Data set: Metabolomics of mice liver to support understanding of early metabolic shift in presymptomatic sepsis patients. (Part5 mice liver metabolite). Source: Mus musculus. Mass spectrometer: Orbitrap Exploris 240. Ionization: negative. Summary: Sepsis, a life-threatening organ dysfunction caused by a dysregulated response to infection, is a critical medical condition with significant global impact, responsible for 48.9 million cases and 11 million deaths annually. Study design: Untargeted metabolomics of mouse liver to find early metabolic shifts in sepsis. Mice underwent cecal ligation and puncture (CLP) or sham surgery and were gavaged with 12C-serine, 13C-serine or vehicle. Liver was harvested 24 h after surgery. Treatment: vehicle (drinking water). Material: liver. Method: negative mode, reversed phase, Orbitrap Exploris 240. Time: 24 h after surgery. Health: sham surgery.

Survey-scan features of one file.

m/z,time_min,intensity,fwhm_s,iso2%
212.882,1.42,3.7e4,6,-
193.877,1.42,3.4e4,6,-
219.845,1.43,2.2e5,4,-
221.842,1.43,1.4e5,8,-
511.792,1.43,5.5e4,7,-
213.889,1.43,3.4e4,3,-
163.847,1.44,1.7e5,3,-
161.850,1.44,1.5e5,3,-
209.834,1.44,1.5e5,3,-
257.819,1.44,1.3e5,10,-
219.863,1.44,1.2e5,3,-
187.873,1.44,1.0e5,3,-
189.870,1.44,7.2e4,3,-
100.934,1.44,6.9e4,14,-
233.078,1.44,6.5e4,3,-
238.875,1.44,6.4e4,3,-
302.147,1.44,6.3e4,3,-
165.844,1.44,5.1e4,3,-
301.905,1.44,4.8e4,3,-
267.848,1.44,3.9e4,4,-
311.934,1.44,3.5e4,3,-
159.078,1.46,1.5e5,3,-
142.051,1.46,9.6e4,3,-
219.099,1.46,6.5e4,3,-
203.067,1.46,6.2e4,3,-
405.917,1.46,4.2e4,3,-
417.917,1.48,2.0e5,3,-
249.958,1.48,1.8e5,3,-
283.078,1.48,1.7e5,3,-
267.994,1.48,1.6e5,3,-
214.989,1.48,1.5e5,3,-
239.930,1.48,1.4e5,5,-
220.083,1.48,1.3e5,4,-
258.978,1.48,8.3e4,3,-
241.926,1.48,8.3e4,3,-
266.088,1.48,6.8e4,3,-
185.947,1.48,6.1e4,3,-
251.955,1.48,6.1e4,3,-
580.851,1.48,4.5e4,3,-
215.997,1.48,3.8e4,3,-
262.935,1.48,3.5e4,3,-
247.962,1.50,1.6e5,4,-
308.971,1.50,1.2e5,6,-
277.905,1.50,6.6e4,4,-
183.879,1.50,3.9e4,4,-
230.023,1.50,3.6e4,3,-
310.968,1.50,3.3e4,6,-
346.944,1.51,2.1e5,3,-
354.976,1.51,2.1e5,3,-
365.005,1.51,1.1e5,3,-
319.000,1.51,1.1e5,6,-
382.921,1.51,7.7e4,4,-
119.035,1.51,7.5e4,6,-
178.880,1.51,7.3e4,6,-
356.973,1.51,7.1e4,3,-
380.924,1.51,6.9e4,3,-
348.941,1.51,3.9e4,2,-
336.052,1.51,3.8e4,2,-
180.879,1.51,3.5e4,6,-
271.895,1.52,4.2e4,4,-
161.850,1.53,2.0e5,5,-
163.847,1.53,2.0e5,4,-
238.875,1.53,1.5e5,3,-
189.871,1.53,1.1e5,5,-
129.867,1.53,1.1e5,5,-
173.926,1.53,1.0e5,3,-
228.846,1.53,9.4e4,4,-
144.923,1.53,9.0e4,3,-
85.947,1.53,7.5e4,3,-
210.879,1.53,6.5e4,4,-
265.890,1.53,6.3e4,3,-
230.843,1.53,6.3e4,5,-
119.908,1.53,6.2e4,5,-
165.844,1.53,5.9e4,5,-
220.909,1.53,5.6e4,4,-
177.845,1.53,3.7e4,6,-
101.934,1.53,3.3e4,5,-
233.930,1.55,1.9e5,4,-
170.941,1.55,1.8e5,49,-
101.941,1.55,1.3e5,5,-
343.995,1.55,1.1e5,15,-
154.947,1.55,1.0e5,27,-
229.937,1.55,8.8e4,3,-
162.893,1.55,8.0e4,33,-
185.947,1.55,7.5e4,3,-
175.942,1.55,7.0e4,3,-
157.931,1.55,6.9e4,3,-
143.952,1.55,6.6e4,7,-
156.895,1.55,5.8e4,3,-
159.894,1.55,5.2e4,8,-
200.933,1.55,4.9e4,24,-
186.934,1.55,4.8e4,3,-
191.020,1.55,4.5e4,3,-
164.895,1.55,4.2e4,6,-
142.051,1.55,3.9e4,3,-
190.888,1.55,3.7e4,3,-
161.894,1.55,3.4e4,4,-
189.088,1.56,1.2e5,4,-
188.941,1.56,1.2e5,3,-
304.115,1.56,6.7e4,2,-
196.941,1.56,6.0e4,47,-
305.013,1.56,5.4e4,3,-
299.919,1.56,4.3e4,7,-
189.940,1.56,3.9e4,3,-
166.018,1.59,2.1e5,4,-
164.836,1.59,1.4e5,6,-
183.848,1.59,1.3e5,6,-
185.845,1.59,7.5e4,7,-
232.939,1.59,6.1e4,3,-
115.004,1.60,1.9e5,3,-
221.902,1.60,1.5e5,4,-
339.838,1.60,9.7e4,7,-
257.879,1.60,8.3e4,3,-
177.913,1.60,7.0e4,3,-
259.876,1.60,5.7e4,3,-
222.910,1.60,5.4e4,3,-
159.011,1.60,3.6e4,3,-
116.928,1.62,1.4e5,4,-
255.822,1.62,1.2e5,16,-
125.018,1.62,1.1e5,3,-
257.819,1.62,1.1e5,15,-
207.051,1.62,9.8e4,4,-
228.081,1.62,5.4e4,3,-
331.916,1.62,4.8e4,3,-
215.937,1.62,4.1e4,5,-
221.842,1.63,1.4e5,16,-
275.089,1.63,1.0e5,3,-
256.955,1.63,1.0e5,9,-
257.914,1.63,6.3e4,36,-
238.858,1.63,6.2e4,8,-
219.845,1.64,2.1e5,16,-
453.786,1.69,5.1e4,13,-
116.929,1.70,2.1e5,5,-
226.901,1.70,6.1e4,12,-
496.790,1.70,4.4e4,14,94
309.856,1.70,3.4e4,14,-
187.874,1.71,1.7e5,12,-
123.902,1.71,1.5e5,10,-
153.913,1.71,1.4e5,13,-
129.867,1.71,1.3e5,12,-
223.902,1.71,1.1e5,14,-
213.873,1.71,1.0e5,12,-
133.907,1.71,9.9e4,28,-
293.885,1.71,8.8e4,12,-
123.878,1.71,8.8e4,12,-
173.926,1.71,7.8e4,8,-
265.890,1.71,7.6e4,12,-
165.844,1.71,7.2e4,12,-
275.919,1.71,6.8e4,12,-
283.856,1.71,6.6e4,12,-
210.879,1.71,5.6e4,8,-
220.909,1.71,5.1e4,14,-
161.850,1.72,2.1e5,12,-
238.875,1.72,1.2e5,12,-
189.870,1.72,1.2e5,12,-
143.884,1.72,7.5e4,12,-
228.846,1.72,7.1e4,13,-
125.899,1.72,4.7e4,28,-
157.863,1.72,4.3e4,13,-
240.872,1.72,4.2e4,13,-
171.879,1.72,3.4e4,13,-
163.847,1.74,2.1e5,13,-
116.929,1.74,2.0e5,13,-
209.834,1.74,1.9e5,13,-
199.899,1.74,1.6e5,13,-
179.936,1.74,1.2e5,29,-
248.904,1.74,8.2e4,13,-
252.916,1.74,6.9e4,12,-
352.853,1.74,5.6e4,12,-
163.941,1.75,1.6e5,29,-
242.888,1.75,5.0e4,12,-
136.863,1.76,1.7e5,24,-
201.136,1.76,1.6e5,3,-
307.856,1.76,1.3e5,27,-
134.988,1.76,1.1e5,50,-
465.787,1.76,8.9e4,14,-
334.838,1.76,4.7e4,16,-
346.865,1.76,3.3e4,35,-
157.872,1.77,2.1e5,12,-
239.903,1.77,1.2e5,36,-
494.790,1.77,5.7e4,31,-
461.795,1.77,4.5e4,12,106
315.864,1.77,4.5e4,13,-
210.885,1.77,4.3e4,7,-
98.907,1.77,4.1e4,15,-
656.715,1.78,6.6e4,11,17
303.913,1.78,6.4e4,13,-
230.115,1.78,4.6e4,3,-
91.912,1.80,6.7e4,27,-
138.907,1.82,4.2e4,16,-
251.973,1.83,1.9e5,3,-
143.935,1.83,1.3e5,18,-
252.962,1.83,9.0e4,3,-
374.987,1.83,8.7e4,3,-
188.941,1.83,8.6e4,5,-
307.000,1.83,8.4e4,3,-
361.136,1.83,8.4e4,3,-
241.945,1.83,8.1e4,2,-
158.908,1.83,7.8e4,5,-
258.999,1.83,7.5e4,3,-
103.920,1.83,6.9e4,10,-
213.918,1.83,6.8e4,3,-
373.927,1.83,6.8e4,3,-
378.929,1.83,6.7e4,3,-
273.972,1.83,6.5e4,3,-
242.015,1.83,5.2e4,3,-
407.932,1.83,5.0e4,3,-
205.968,1.83,4.9e4,2,-
253.971,1.83,4.8e4,3,-
232.041,1.83,4.8e4,3,-
319.961,1.83,4.7e4,3,-
87.925,1.83,4.6e4,11,-
248.887,1.83,4.4e4,13,-
157.931,1.83,4.4e4,5,-
146.931,1.83,4.0e4,25,-
143.952,1.83,3.7e4,5,-
185.947,1.83,3.7e4,4,-
218.013,1.83,3.7e4,3,-
277.984,1.83,3.6e4,3,-
89.941,1.83,3.4e4,5,-
240.937,1.84,1.6e5,3,-
582.866,1.84,1.2e5,3,-
242.934,1.84,1.0e5,3,-
318.953,1.84,9.3e4,3,-
416.142,1.84,6.4e4,5,-
276.913,1.84,5.5e4,3,-
278.910,1.84,4.7e4,3,-
452.119,1.84,4.6e4,3,-
203.889,1.84,4.1e4,5,-
320.950,1.84,3.7e4,3,-
196.947,1.84,3.4e4,3,-
299.919,1.84,3.4e4,7,-
106.944,1.84,3.3e4,6,-
126.881,1.85,1.8e5,14,-
170.871,1.85,1.5e5,22,-
172.868,1.85,1.1e5,19,-
339.838,1.85,5.9e4,11,-
160.893,1.85,5.5e4,32,-
276.139,1.85,5.4e4,3,-
149.887,1.85,4.4e4,6,-
179.981,1.85,3.8e4,32,-
180.900,1.86,1.5e5,32,-
164.836,1.86,1.4e5,6,-
136.910,1.86,1.3e5,27,-
183.848,1.86,9.8e4,13,-
238.858,1.86,7.5e4,5,-
344.866,1.86,7.5e4,29,-
185.845,1.86,6.7e4,11,-
159.869,1.86,5.2e4,14,-
193.877,1.86,5.0e4,13,-
197.890,1.86,4.5e4,14,-
153.900,1.86,4.2e4,9,-
212.882,1.86,3.6e4,22,-
240.855,1.86,3.6e4,10,-
285.909,1.86,3.3e4,27,-
178.880,1.88,4.3e4,24,-
238.875,1.89,1.2e5,14,-
148.879,1.89,9.0e4,28,-
381.091,1.90,1.3e5,3,-
303.913,1.90,7.1e4,14,-
141.913,1.90,5.0e4,31,-
240.872,1.90,4.6e4,13,-
498.785,1.90,4.3e4,13,-
203.104,1.91,1.9e5,3,-
263.866,1.91,3.4e4,26,-
511.793,1.92,9.6e4,30,-
272.173,1.92,8.7e4,3,-
221.947,1.92,5.1e4,15,-
219.845,1.93,2.1e5,15,-
187.861,1.93,9.6e4,11,-
305.992,1.93,8.2e4,2,-
272.958,1.93,7.7e4,2,-
231.871,1.93,7.6e4,14,-
258.978,1.93,7.5e4,3,-
189.858,1.93,6.9e4,13,-
326.830,1.93,6.6e4,13,-
128.035,1.93,6.3e4,4,-
182.897,1.93,5.2e4,32,-
141.868,1.93,3.3e4,31,-
229.874,1.95,2.0e5,15,-
221.842,1.95,1.5e5,15,-
170.833,1.95,8.7e4,32,-
168.836,1.95,6.4e4,19,-
275.880,1.95,4.0e4,15,-
246.965,1.95,3.6e4,14,-
257.819,1.96,9.7e4,14,-
355.910,1.96,8.6e4,3,-
265.851,1.96,5.1e4,15,-
337.994,1.97,1.9e5,3,-
353.913,1.97,9.0e4,3,-
340.943,1.97,6.3e4,3,-
321.930,1.97,5.7e4,4,-
395.953,1.97,5.1e4,3,-
315.941,1.97,4.1e4,3,-
197.808,1.98,1.2e5,32,-
255.822,1.98,1.0e5,14,-
228.846,1.98,7.8e4,13,-
267.848,1.98,4.0e4,13,-
216.872,1.98,3.5e4,8,-
213.873,2.00,8.7e4,13,-
211.918,2.00,3.6e4,12,-
119.908,2.00,3.4e4,12,-
336.859,2.01,1.5e5,27,42
656.715,2.01,6.2e4,13,20
308.864,2.02,3.7e4,10,-
226.900,2.03,5.0e4,15,-
155.910,2.03,4.3e4,12,-
161.850,2.05,2.1e5,14,-
163.847,2.05,1.9e5,15,-
187.874,2.05,1.6e5,13,-
123.902,2.05,1.3e5,19,-
129.936,2.05,1.3e5,9,-
129.867,2.05,1.2e5,15,-
189.870,2.05,1.2e5,13,-
293.885,2.05,9.4e4,13,-
165.844,2.05,7.7e4,13,-
143.884,2.05,7.3e4,12,-
265.890,2.05,7.3e4,12,-
283.856,2.05,6.2e4,13,-
145.881,2.05,5.6e4,12,-
210.879,2.05,5.4e4,7,-
169.907,2.05,5.3e4,13,-
230.843,2.05,4.9e4,14,-
285.853,2.05,4.5e4,12,-
157.863,2.05,4.4e4,8,-
242.887,2.05,4.0e4,12,-
179.842,2.05,3.6e4,7,-
203.844,2.05,3.5e4,13,-
116.929,2.06,1.9e5,12,-
199.805,2.06,6.3e4,15,-
169.899,2.08,7.4e4,7,-
215.886,2.10,1.9e5,6,-
187.978,2.10,1.7e5,4,-
232.976,2.10,1.5e5,3,-
188.949,2.10,1.3e5,4,-
229.952,2.10,1.3e5,4,-
268.978,2.10,1.2e5,4,-
173.962,2.10,1.2e5,4,-
229.972,2.10,1.1e5,4,-
203.014,2.10,8.7e4,4,-
377.898,2.10,8.7e4,4,-
144.959,2.10,8.5e4,4,-
244.968,2.10,7.6e4,4,-
180.917,2.10,6.9e4,4,-
267.944,2.10,6.6e4,4,-
464.942,2.10,6.0e4,3,-
185.962,2.10,5.2e4,4,-
183.947,2.10,5.1e4,4,-
155.952,2.10,5.0e4,4,-
535.830,2.10,4.9e4,3,-
273.900,2.10,4.3e4,4,-
375.918,2.10,3.9e4,3,-
188.921,2.10,3.8e4,4,-
234.976,2.10,3.7e4,4,-
214.897,2.10,3.6e4,3,-
346.880,2.11,1.8e5,4,-
227.937,2.11,1.1e5,4,-
262.909,2.11,1.1e5,5,-
420.916,2.11,1.0e5,4,-
332.900,2.11,9.5e4,3,-
392.885,2.11,6.4e4,4,-
261.910,2.11,6.0e4,5,-
115.021,2.11,5.5e4,4,-
367.869,2.11,5.4e4,4,-
410.887,2.11,5.0e4,3,-
143.952,2.11,4.0e4,5,-
201.957,2.11,3.8e4,4,-
196.957,2.11,3.8e4,4,-
322.872,2.11,3.3e4,5,-
231.099,2.12,1.5e5,4,-
259.910,2.12,8.0e4,7,-
260.909,2.12,8.0e4,5,-
334.880,2.12,6.6e4,7,-
179.928,2.12,6.4e4,7,-
256.911,2.12,6.2e4,5,-
225.915,2.12,5.7e4,7,-
264.912,2.12,4.9e4,6,-
171.896,2.12,4.7e4,5,-
537.808,2.12,4.4e4,5,-
258.909,2.12,4.3e4,5,-
223.918,2.13,1.4e5,7,-
233.947,2.13,1.2e5,7,-
422.896,2.13,6.6e4,4,-
189.957,2.13,5.3e4,6,-
412.867,2.13,4.5e4,5,-
379.877,2.15,7.9e4,5,-
369.848,2.15,7.0e4,5,-
116.929,2.17,1.8e5,4,-
244.130,2.17,6.7e4,4,-
331.916,2.17,3.4e4,3,-
256.955,2.18,7.4e4,36,-
189.858,2.18,4.9e4,6,-
212.882,2.18,3.9e4,9,-
98.907,2.18,3.8e4,15,-
334.838,2.18,3.7e4,7,-
265.851,2.19,5.0e4,100,-
219.845,2.21,1.9e5,94,-
217.119,2.22,1.3e5,4,-
221.842,2.22,1.3e5,113,-
257.819,2.22,8.2e4,47,-
